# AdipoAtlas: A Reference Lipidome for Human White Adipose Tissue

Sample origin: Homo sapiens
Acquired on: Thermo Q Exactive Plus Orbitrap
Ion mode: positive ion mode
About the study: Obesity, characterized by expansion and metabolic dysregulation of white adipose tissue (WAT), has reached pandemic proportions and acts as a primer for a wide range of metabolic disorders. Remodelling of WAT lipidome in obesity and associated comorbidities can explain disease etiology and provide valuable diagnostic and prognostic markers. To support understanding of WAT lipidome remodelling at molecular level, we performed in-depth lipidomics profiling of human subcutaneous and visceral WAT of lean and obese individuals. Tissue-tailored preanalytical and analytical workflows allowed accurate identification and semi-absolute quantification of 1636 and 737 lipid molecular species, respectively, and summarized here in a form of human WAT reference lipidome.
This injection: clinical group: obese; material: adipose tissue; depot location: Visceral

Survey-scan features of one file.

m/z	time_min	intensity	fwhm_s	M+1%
456.335	1.77	3.1e5	12	54
199.006	1.77	2.0e5	10	-
157.086	1.78	1.8e6	13	10
214.085	1.78	3.6e5	10	-
197.079	1.79	7.4e5	10	-
171.102	1.79	5.9e5	12	-
229.107	1.79	2.4e5	9	-
817.070	1.79	2.4e5	17	-
781.542	1.79	2.2e5	16	-
217.107	1.79	2.0e5	6	-
340.197	1.80	1.6e6	6	17
568.357	1.80	3.9e5	17	-
499.335	1.80	3.9e5	29	-
513.388	1.80	3.1e5	11	-
794.554	1.80	2.6e5	17	-
209.079	1.80	2.2e5	7	-
561.332	1.81	2.2e6	18	22
165.051	1.81	1.7e6	25	-
565.284	1.81	1.1e6	18	-
490.286	1.81	3.3e5	39	-
570.887	1.81	3.1e5	17	-
449.327	1.81	2.3e5	13	-
557.377	1.81	2.1e5	12	-
431.295	1.81	2.1e5	24	-
830.582	1.81	2.0e5	9	-
802.552	1.84	4.7e5	29	88
151.076	1.84	3.5e5	8	-
293.211	1.84	2.9e5	6	-
502.348	1.84	2.7e5	11	-
335.258	1.84	2.3e5	5	-
314.233	1.84	1.9e5	10	-
492.866	1.84	1.9e5	16	-
834.682	1.84	1.3e6	4	59
454.389	1.84	1.3e6	6	32
485.356	1.84	9.0e5	13	-
521.349	1.84	6.9e5	26	-
165.091	1.84	5.1e5	9	-
447.287	1.84	4.4e5	8	-
839.637	1.84	3.6e5	4	51
423.026	1.84	3.5e5	5	-
789.540	1.84	3.2e5	18	-
566.287	1.84	3.2e5	16	-
578.375	1.84	3.1e5	10	-
708.614	1.84	3.0e5	13	47
493.349	1.84	2.9e5	11	-
323.723	1.84	2.7e5	7	-
338.622	1.84	2.6e5	8	-
576.342	1.84	2.4e5	7	-
584.401	1.84	2.2e5	16	-
338.823	1.84	2.1e5	8	-
279.196	1.84	2.1e5	6	-
499.372	1.84	2.0e5	15	-
391.321	1.85	5.4e5	5	27
648.380	1.85	4.4e5	20	-
173.129	1.85	4.0e5	11	-
356.352	1.85	3.9e5	7	-
467.385	1.85	3.7e5	7	46
422.775	1.85	2.7e5	9	61
426.358	1.85	2.5e5	7	-
321.243	1.85	2.5e5	5	-
307.227	1.85	2.4e5	6	-
185.117	1.86	4.5e5	10	-
214.095	1.86	3.5e5	16	-
816.568	1.86	3.0e5	20	-
338.421	1.86	2.7e5	6	-
151.098	1.87	1.6e6	3	-
153.114	1.87	1.5e6	3	-
165.114	1.87	1.1e6	3	-
190.109	1.87	5.8e5	3	-
214.085	1.87	3.6e5	21	-
336.568	1.87	2.5e5	11	90
177.091	1.87	2.2e5	6	-
513.889	1.87	2.1e5	12	49
208.156	1.87	1.9e5	9	-
407.316	1.90	7.6e5	6	27
556.871	1.90	5.9e5	16	-
360.150	1.90	5.7e5	12	-
358.368	1.91	4.5e5	9	25
214.085	1.91	3.9e5	7	-
492.364	1.91	3.5e5	12	-
803.556	1.91	2.8e5	19	-
160.061	1.91	2.4e5	11	-
252.678	1.91	2.3e5	21	-
420.332	1.91	3.4e5	9	-
482.266	1.91	2.5e5	10	-
535.364	1.91	2.4e5	15	66
170.118	1.93	1.6e6	6	11
788.537	1.93	6.2e5	26	96
188.128	1.93	5.9e5	6	-
341.263	1.93	5.2e5	29	-
497.236	1.93	4.2e5	12	-
481.262	1.94	1.0e6	13	-
163.133	1.94	3.6e5	181	-
468.972	1.94	3.5e5	6	-
528.375	1.94	3.3e5	12	-
210.110	1.94	2.3e5	6	-
185.117	1.95	5.9e5	9	-
351.980	1.95	5.1e5	5	36
570.385	1.95	4.0e5	15	-
478.348	1.95	2.6e5	12	-
281.786	1.95	2.5e5	6	-
229.120	1.95	2.2e5	7	-
352.231	1.96	4.1e5	7	-
521.850	1.96	3.6e5	22	-
557.376	1.96	2.5e5	11	-
320.958	1.96	2.1e5	29	-
315.964	1.96	2.1e5	26	-
328.321	1.97	6.0e5	11	-
514.861	1.97	5.6e5	13	-
469.306	1.97	3.4e5	6	-
839.083	1.97	2.3e5	10	-
330.337	1.97	8.0e5	8	21
507.369	1.97	5.9e5	14	-
1024.679	1.97	4.0e5	17	-
172.133	1.97	3.8e5	7	-
235.119	1.97	3.3e5	16	-
403.284	1.97	2.9e5	4	-
182.032	1.97	2.9e5	31	-
852.595	1.97	2.0e5	23	-
154.123	1.97	1.9e5	5	-
549.416	1.98	5.0e5	12	56
215.139	1.99	4.9e5	7	-
159.102	1.99	2.5e5	6	-
392.301	2.01	6.3e5	6	19
340.260	2.02	2.3e6	29	-
165.114	2.02	1.6e6	4	-
609.310	2.02	1.3e6	14	-
556.370	2.02	1.0e6	17	-
514.359	2.02	9.6e5	13	-
264.232	2.02	7.5e5	8	-
314.305	2.02	7.5e5	10	27
322.272	2.02	5.0e5	10	-
153.091	2.02	4.5e5	24	-
825.067	2.02	4.5e5	14	-
362.241	2.02	3.9e5	24	-
411.234	2.02	3.7e5	13	-
1108.772	2.02	3.1e5	14	-
167.049	2.02	2.9e5	29	-
205.994	2.02	2.9e5	61	-
462.291	2.02	2.7e5	15	-
838.581	2.02	2.6e5	17	-
1134.788	2.02	2.4e5	15	69
397.256	2.02	2.2e5	5	-
198.996	2.02	1.9e5	69	-
167.129	2.03	1.1e6	4	-
192.125	2.03	1.1e6	4	-
190.109	2.03	8.2e5	4	-
302.305	2.03	7.6e5	7	18
180.124	2.03	7.6e5	3	-
155.129	2.03	6.9e5	3	-
206.140	2.03	6.5e5	4	-
167.093	2.03	4.1e5	3	-
181.145	2.03	3.6e5	3	-
150.103	2.03	2.8e5	4	-
154.134	2.03	2.6e5	3	-
258.146	2.03	2.3e5	5	-
524.362	2.03	2.1e5	8	-
385.317	2.03	2.0e5	28	-
247.167	2.03	2.0e5	2	-
311.194	2.03	2.0e5	5	-
280.264	2.03	2.0e5	12	-
298.274	2.04	1.8e6	11	20
177.114	2.04	8.0e5	3	-
194.140	2.04	7.7e5	3	-
179.129	2.04	7.6e5	3	-
152.118	2.04	6.5e5	4	-
204.125	2.04	6.2e5	3	-
175.098	2.04	5.1e5	4	-
219.135	2.04	5.1e5	3	-
231.135	2.04	4.8e5	3	-
217.120	2.04	4.5e5	4	-
169.145	2.04	4.4e5	3	-
233.151	2.04	4.2e5	3	-
181.108	2.04	4.1e5	4	-
535.401	2.04	3.7e5	13	54
202.109	2.04	3.6e5	4	-
169.109	2.04	3.6e5	5	-
208.156	2.04	3.6e5	3	-
188.093	2.04	3.4e5	6	-
164.093	2.04	3.2e5	3	-
191.129	2.04	3.0e5	4	-
245.151	2.04	3.0e5	3	-
218.140	2.04	2.8e5	4	-
193.144	2.04	2.6e5	4	-
155.093	2.04	2.5e5	3	-
205.120	2.04	2.5e5	3	-
164.118	2.04	2.4e5	5	-
166.109	2.04	2.3e5	4	-
221.151	2.04	2.3e5	4	-
166.134	2.04	2.2e5	4	-
162.103	2.04	2.1e5	4	-
222.135	2.04	2.1e5	4	-
256.131	2.04	2.0e5	9	-
235.167	2.04	1.9e5	3	-
507.871	2.04	3.3e5	13	34
252.269	2.04	2.5e5	6	-
281.437	2.05	3.1e5	5	-
590.872	2.05	2.7e5	16	-
205.086	2.05	2.2e5	6	-
1025.682	2.05	2.0e5	17	-
201.072	2.06	8.5e5	69	-
374.579	2.06	6.1e5	7	51
561.364	2.06	3.2e5	7	94
326.306	2.06	2.4e5	10	-
281.186	2.07	3.3e5	7	-
336.568	2.07	2.4e5	7	-
185.117	2.07	2.3e5	9	-
191.103	2.08	1.2e6	15	-
301.286	2.08	3.2e5	8	-
369.225	2.09	4.8e5	7	-
227.201	2.09	3.9e5	6	-
610.313	2.09	3.5e5	14	-
593.406	2.09	2.4e5	34	47
550.388	2.09	2.1e5	14	-
416.230	2.09	2.0e5	9	-
514.377	2.09	2.0e5	17	-
364.269	2.10	1.5e6	6	20
251.135	2.10	1.5e6	13	-
300.281	2.10	6.2e5	9	-
284.259	2.10	5.2e5	11	27
273.117	2.10	5.1e5	14	-
811.051	2.10	4.8e5	35	52
198.076	2.10	3.6e5	5	-
557.377	2.10	3.5e5	16	67
230.102	2.10	3.4e5	6	-
622.401	2.10	2.3e5	8	-
824.565	2.10	4.0e5	31	-
347.243	2.10	3.4e5	7	-
163.969	2.10	2.8e5	38	-
171.102	2.11	1.3e6	18	14
203.091	2.11	4.2e5	8	-
355.220	2.11	3.3e5	17	-
308.256	2.11	2.5e5	9	-
861.096	2.11	2.0e5	31	-
158.154	2.12	1.6e6	40	-
606.360	2.12	4.6e5	19	30
214.095	2.12	3.2e5	15	-
286.283	2.12	2.8e5	8	-
185.081	2.12	2.4e5	6	-
606.414	2.12	1.9e5	18	73
211.094	2.13	2.8e5	12	-
165.966	2.13	2.0e5	23	-
272.259	2.14	4.5e5	9	-
179.093	2.14	4.4e5	12	-
202.109	2.14	3.7e5	7	-
541.262	2.14	3.6e5	9	-
153.077	2.14	2.2e5	12	-
304.285	2.14	1.9e5	11	-
178.109	2.15	1.3e6	3	-
525.289	2.15	1.1e6	12	31
590.370	2.15	5.2e5	11	-
825.568	2.15	2.7e5	26	-
215.104	2.15	2.5e5	8	-
272.162	2.15	2.0e5	7	-
235.167	2.15	2.0e5	16	-
543.362	2.16	7.9e5	39	64
211.110	2.16	6.0e5	9	-
154.098	2.17	1.2e6	4	-
227.128	2.17	4.8e5	8	-
544.365	2.17	2.5e5	4	-
155.047	2.17	2.2e5	12	-
188.023	2.17	2.0e5	16	-
522.339	2.18	7.0e5	11	19
810.550	2.18	5.1e5	28	-
592.398	2.18	2.3e5	15	-
578.884	2.19	3.7e5	17	-
229.050	2.19	2.7e5	19	-
272.186	2.20	2.1e6	14	-
211.039	2.20	2.6e5	13	-
362.759	2.21	2.4e5	11	-
264.196	2.22	8.4e5	11	23
229.012	2.22	2.6e5	16	-
227.125	2.22	2.2e5	9	-
419.775	2.23	8.4e5	6	44
280.186	2.23	7.2e5	7	54
214.095	2.23	3.6e5	14	-
273.189	2.23	3.3e5	12	-
237.135	2.23	1.9e5	10	-
199.097	2.23	4.3e5	7	-
536.372	2.23	4.2e5	13	-
246.243	2.24	2.3e6	7	15
571.429	2.24	4.9e5	9	57
692.406	2.24	2.4e5	23	-
163.098	2.27	1.8e6	6	-
165.077	2.27	4.6e5	4	-
536.874	2.27	3.2e5	11	-
156.077	2.27	3.0e5	3	-
156.102	2.27	2.7e5	7	-
161.082	2.28	5.2e5	6	-
219.135	2.28	5.2e5	5	-
214.085	2.28	3.6e5	18	-
202.109	2.28	3.4e5	6	-
189.114	2.28	2.3e5	8	-
180.125	2.29	8.0e5	5	-
204.125	2.29	7.3e5	5	-
206.140	2.29	6.0e5	7	-
233.151	2.29	4.4e5	5	-
168.113	2.29	4.0e5	21	-
188.093	2.29	3.5e5	7	-
229.120	2.29	3.0e5	7	-
260.162	2.29	2.2e5	7	-
578.383	2.29	5.3e5	17	-
293.191	2.29	3.5e5	38	-
557.414	2.30	3.3e5	10	-
192.125	2.31	8.1e5	2	-
231.135	2.31	4.6e5	7	-
214.085	2.32	3.7e5	17	-
529.383	2.32	3.2e5	11	63
304.264	2.33	5.4e5	12	-
557.915	2.33	3.2e5	7	-
353.232	2.33	1.9e5	7	-
312.202	2.34	1.7e6	5	14
288.217	2.34	2.2e5	5	-
455.260	2.36	2.3e5	10	-
846.579	2.37	3.6e5	19	-
202.107	2.38	5.3e5	11	-
480.309	2.39	2.2e5	12	42
310.544	2.39	2.2e5	5	-
465.313	2.39	2.1e5	4	-
205.086	2.40	2.6e5	24	-
372.451	2.40	2.0e5	6	-
316.181	2.41	2.6e5	11	-
372.251	2.41	2.1e5	6	-
324.694	2.42	1.7e6	11	8
295.161	2.42	1.7e6	12	13
192.123	2.42	1.3e6	11	-
464.359	2.42	4.0e5	6	26
327.172	2.42	2.4e5	12	-
335.154	2.42	2.1e5	11	-
469.314	2.42	1.9e5	5	-
654.339	2.42	3.9e5	8	-
342.231	2.42	2.0e5	7	-
317.143	2.43	1.2e6	12	13
628.427	2.43	2.5e5	8	-
235.129	2.44	1.1e6	12	-
325.196	2.44	5.8e5	8	23
560.328	2.44	4.8e5	7	29
653.336	2.45	1.1e6	10	-
407.316	2.45	5.7e5	5	23
335.685	2.45	3.9e5	12	-
612.383	2.46	5.5e5	5	61
164.093	2.46	3.7e5	7	-
196.097	2.46	2.5e5	4	-
214.095	2.47	3.5e5	5	-
165.091	2.47	2.9e5	6	-
212.092	2.47	2.0e5	4	-
569.315	2.48	1.6e6	5	27
183.102	2.48	1.5e6	5	11
593.443	2.48	9.0e5	4	69
585.289	2.48	5.2e5	5	33
600.396	2.48	4.6e5	9	84
579.391	2.48	4.1e5	29	67
578.339	2.48	3.8e5	29	36
847.080	2.48	3.4e5	13	64
534.313	2.48	3.3e5	46	-
614.411	2.48	3.0e5	5	46
615.419	2.48	2.7e5	16	70
241.105	2.48	2.4e5	5	-
656.465	2.48	2.4e5	12	35
391.284	2.48	2.1e5	103	-
860.594	2.48	2.0e5	28	-
436.327	2.48	9.9e5	5	24
377.233	2.48	7.8e5	9	37
555.365	2.48	5.3e5	5	59
832.563	2.48	5.3e5	18	91
558.386	2.48	4.8e5	5	61
736.433	2.48	2.1e5	8	47
368.720	2.48	2.0e5	6	-
565.375	2.49	1.1e6	30	70
579.427	2.49	4.0e5	8	62
301.119	2.49	3.7e5	6	19
441.283	2.49	3.7e5	6	-
175.098	2.49	3.7e5	6	-
215.104	2.49	2.8e5	6	-
575.729	2.49	2.6e5	3	-
173.117	2.49	2.0e5	6	-
155.107	2.50	3.2e5	6	-
214.096	2.50	3.0e5	4	-
333.145	2.51	3.0e5	6	-
525.688	2.51	2.4e5	6	60
551.396	2.51	2.1e5	5	-
283.149	2.51	2.1e5	108	-
315.816	2.52	3.6e5	5	-
150.113	2.53	1.4e6	9	15
394.267	2.53	4.9e5	4	37
454.318	2.53	2.4e5	7	-
316.017	2.53	2.0e5	5	-
315.615	2.54	3.7e5	5	-
525.354	2.54	3.3e5	5	-
394.518	2.54	3.2e5	6	28
205.086	2.56	2.0e5	22	-
244.227	2.57	5.6e5	5	13
184.986	2.60	3.1e5	8	-
529.364	2.60	2.9e5	7	24
276.196	2.60	2.0e5	42	-
314.233	2.61	7.5e5	5	20
413.251	2.62	1.3e6	4	19
227.201	2.62	3.0e5	6	-
214.095	2.62	2.9e5	9	-
242.175	2.63	4.7e5	5	-
